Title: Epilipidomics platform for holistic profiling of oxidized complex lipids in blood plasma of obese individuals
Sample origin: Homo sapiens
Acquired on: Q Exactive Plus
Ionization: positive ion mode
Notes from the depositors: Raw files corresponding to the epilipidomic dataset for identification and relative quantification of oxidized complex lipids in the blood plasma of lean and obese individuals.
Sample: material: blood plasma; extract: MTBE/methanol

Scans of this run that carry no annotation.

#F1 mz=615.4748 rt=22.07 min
25-100% | 89.060 57.071 95.086 71.086 596.659 134.873 408.703 297.894 86.105

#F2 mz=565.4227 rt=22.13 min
25-100% | 282.278 310.310 57.071 95.086 255.304 81.070 85.102 69.017 59.939

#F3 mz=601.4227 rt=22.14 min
25-100% | 71.569
5-25% | 97.709 89.060 97.702 87.291 86.742 104.721 115.957 72.699 60.356

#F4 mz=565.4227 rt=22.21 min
25-100% | 282.280 310.310 57.071 71.086 95.086 81.071 83.086 544.064 104.950 309.324 288.926 89.060 210.996 351.113 128.024 224.997

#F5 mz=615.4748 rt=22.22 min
25-100% | 84.912 89.060 335.155 85.102 95.086 290.736 52.894

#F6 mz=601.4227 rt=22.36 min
25-100% | 491.909 89.060 95.086 498.993 330.986 71.086 101.037 109.101 81.070

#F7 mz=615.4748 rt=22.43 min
25-100% | 89.060 133.086 194.770 84.912 65.088 162.128 110.121 123.027

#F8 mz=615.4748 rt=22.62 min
25-100% | 89.060 84.912 357.958 83.086 97.077 62.029 83.902

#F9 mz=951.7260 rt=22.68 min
25-100% | 81.070 83.086 95.086 902.578 697.478 730.651 346.859 67.055 322.754 311.349

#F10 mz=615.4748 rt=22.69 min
25-100% | 89.060 335.153 565.153 71.086 435.848 77.948 118.124 84.912 138.816

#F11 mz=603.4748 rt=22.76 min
25-100% | 95.086 69.071 81.071 55.055 83.086 67.055 109.102 97.102 178.904 121.101 598.268 113.025 154.903 111.041 166.992 100.044 85.101

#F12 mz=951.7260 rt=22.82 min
25-100% | 67.055 81.070 669.484 238.845 86.097 78.977 85.102 91.922 83.087

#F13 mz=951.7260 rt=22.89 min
25-100% | 67.055 81.071 79.055 109.102 95.086 69.070 75.981 174.177 83.086

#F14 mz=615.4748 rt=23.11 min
25-100% | 57.071 71.086 89.061 85.102 95.086 109.102 314.276 349.229 325.347 211.987 81.070 83.086 553.288 69.071

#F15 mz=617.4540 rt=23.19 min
25-100% | 86.097 57.071 123.034 51.925 117.898

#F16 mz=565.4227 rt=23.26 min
25-100% | 310.309 81.070 282.279 71.086 57.071 109.101 281.299 95.086 236.900 470.306 479.252 321.797 127.022 133.935

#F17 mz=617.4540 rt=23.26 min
25-100% | 86.097 65.050 107.085 83.086 69.070 347.196

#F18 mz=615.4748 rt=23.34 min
25-100% | 247.130 89.060 402.407 235.177 71.087 227.236 67.055

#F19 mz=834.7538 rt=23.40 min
25-100% | 81.071 91.058 95.086 67.055 109.102 85.102 71.086 83.086 69.071 167.056 97.101 184.074 301.694 465.470 123.963 121.102

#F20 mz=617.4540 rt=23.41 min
25-100% | 86.097 539.965 97.101 557.981 280.210 55.979

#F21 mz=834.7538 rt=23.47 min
25-100% | 91.058 95.086 184.073 81.071 71.086 97.102 69.071 67.055 299.066 109.101 136.042 314.127

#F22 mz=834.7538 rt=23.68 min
25-100% | 91.058 81.070 95.086 167.055 67.055 184.073 200.113 314.048 205.815 83.086

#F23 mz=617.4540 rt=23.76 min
25-100% | 247.129 248.133 81.070 86.097 374.186 356.044 73.029 202.182 82.954

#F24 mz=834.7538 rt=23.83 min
25-100% | 91.058 95.086 81.071 184.073 109.102 71.086 83.086 606.371 299.065 724.622 528.574 505.936 167.054 227.869

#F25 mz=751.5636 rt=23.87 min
25-100% | 86.097
5-25% | 87.100 228.014 57.071
0-5% | 95.086 445.500 466.986 266.969

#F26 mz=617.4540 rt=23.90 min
25-100% | 456.525 116.926 161.816 137.942 242.201 95.087

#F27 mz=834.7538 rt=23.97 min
25-100% | 91.058 95.086 184.074 81.071 85.102 791.544 629.027 477.129 611.078 608.692 69.071

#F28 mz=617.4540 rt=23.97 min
25-100% | 86.097 230.983 341.338 117.925 470.043 461.061 309.046 258.065 206.163

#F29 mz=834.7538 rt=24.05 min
25-100% | 91.058 167.055 95.086 184.073 81.070 467.983 324.852 72.936 145.988 276.307 133.102

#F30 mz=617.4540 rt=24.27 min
25-100% | 57.071 83.086 81.070 75.011 116.906 400.830
